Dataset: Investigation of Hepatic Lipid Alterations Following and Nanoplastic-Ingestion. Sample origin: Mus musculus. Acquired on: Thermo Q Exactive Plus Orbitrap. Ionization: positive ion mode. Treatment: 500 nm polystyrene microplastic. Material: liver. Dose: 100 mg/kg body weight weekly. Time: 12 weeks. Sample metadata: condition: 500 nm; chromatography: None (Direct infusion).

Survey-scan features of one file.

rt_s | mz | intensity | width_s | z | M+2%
662 | 389.345 | 8.4e4 | 2 | - | -
662 | 403.273 | 5.7e4 | 2 | - | -
662 | 408.258 | 5.3e4 | 2 | - | -
662 | 393.227 | 4.8e4 | 3 | - | -
662 | 396.259 | 4.1e4 | 5 | - | -
662 | 382.219 | 4.0e4 | 4 | - | -
662 | 384.420 | 1.1e4 | 4 | - | -
662 | 408.368 | 5.1e4 | 5 | - | -
662 | 399.263 | 4.5e4 | 2 | 2 | -
662 | 395.131 | 2.5e4 | 5 | - | -
663 | 398.256 | 4.9e4 | 3 | - | -
663 | 391.320 | 4.0e4 | 5 | - | -
663 | 394.300 | 1.9e4 | 4 | - | -
663 | 390.321 | 1.9e4 | 8 | - | -
663 | 393.171 | 1.3e4 | 4 | - | -
663 | 385.258 | 7.3e4 | 7 | - | -
663 | 396.241 | 4.3e4 | 4 | - | -
663 | 383.331 | 3.7e4 | 4 | - | -
663 | 418.228 | 1.9e4 | 5 | - | -
664 | 423.198 | 7.6e4 | 5 | - | -
664 | 407.336 | 7.2e4 | 4 | - | -
664 | 423.275 | 6.8e4 | 2 | - | -
664 | 405.223 | 6.1e4 | 3 | - | -
664 | 403.172 | 3.6e4 | 6 | - | -
664 | 404.159 | 2.0e4 | 5 | - | -
664 | 418.995 | 1.7e4 | 8 | - | -
664 | 417.260 | 8.9e4 | 2 | - | -
664 | 427.149 | 6.4e4 | 7 | - | -
664 | 402.190 | 4.4e4 | 3 | - | -
664 | 424.290 | 3.9e4 | 6 | - | -
664 | 387.697 | 2.2e4 | 5 | - | -
664 | 396.324 | 2.1e4 | 7 | - | -
664 | 385.212 | 1.8e4 | 5 | - | -
664 | 428.337 | 1.5e4 | 4 | - | -
665 | 389.185 | 5.5e4 | 7 | - | -
665 | 401.257 | 5.4e4 | 7 | - | -
665 | 408.753 | 5.1e4 | 5 | - | -
665 | 388.332 | 4.6e4 | 5 | - | -
665 | 427.325 | 4.0e4 | 3 | - | -
665 | 420.259 | 3.1e4 | 5 | - | -
665 | 408.310 | 2.0e4 | 7 | - | -
665 | 407.157 | 1.9e4 | 7 | - | -
665 | 414.394 | 1.8e4 | 5 | - | -
665 | 384.772 | 9.3e4 | 8 | - | -
665 | 427.236 | 4.2e4 | 7 | - | -
665 | 413.238 | 3.8e4 | 6 | - | -
665 | 424.282 | 3.8e4 | 6 | - | -
665 | 387.289 | 3.7e4 | 8 | - | -
665 | 404.337 | 3.7e4 | 7 | - | -
665 | 414.197 | 2.2e4 | 5 | - | -
665 | 414.430 | 1.9e4 | 5 | - | -
666 | 410.165 | 9.7e4 | 12 | - | -
666 | 416.267 | 6.6e4 | 7 | - | -
666 | 392.300 | 2.2e4 | 9 | - | -
666 | 394.207 | 1.5e4 | 3 | - | -
666 | 402.212 | 4.1e4 | 2 | - | -
666 | 407.242 | 3.9e4 | 7 | - | -
666 | 408.223 | 3.6e4 | 6 | - | -
667 | 400.378 | 5.6e4 | 5 | - | -
667 | 409.711 | 4.0e4 | 7 | - | -
667 | 402.227 | 2.2e4 | 3 | - | -
667 | 387.235 | 2.2e4 | 4 | - | -
667 | 413.324 | 1.5e4 | 4 | - | -
667 | 392.103 | 1.4e4 | 5 | - | -
668 | 428.285 | 5.9e4 | 7 | - | -
668 | 409.147 | 5.4e4 | 8 | - | -
668 | 419.203 | 4.8e4 | 3 | - | -
668 | 393.109 | 4.0e4 | 4 | - | -
668 | 420.259 | 1.8e4 | 3 | - | -
668 | 400.233 | 1.2e4 | 4 | - | -
668 | 410.762 | 6.7e4 | 3 | - | -
668 | 389.126 | 3.8e4 | 8 | - | -
669 | 401.262 | 7.0e4 | 4 | - | -
670 | 387.698 | 5.4e4 | 3 | - | -
670 | 430.254 | 4.9e4 | 7 | - | -
670 | 381.299 | 2.0e4 | 7 | - | -
671 | 383.123 | 6.9e4 | 4 | - | -
671 | 407.150 | 5.1e4 | 12 | - | -
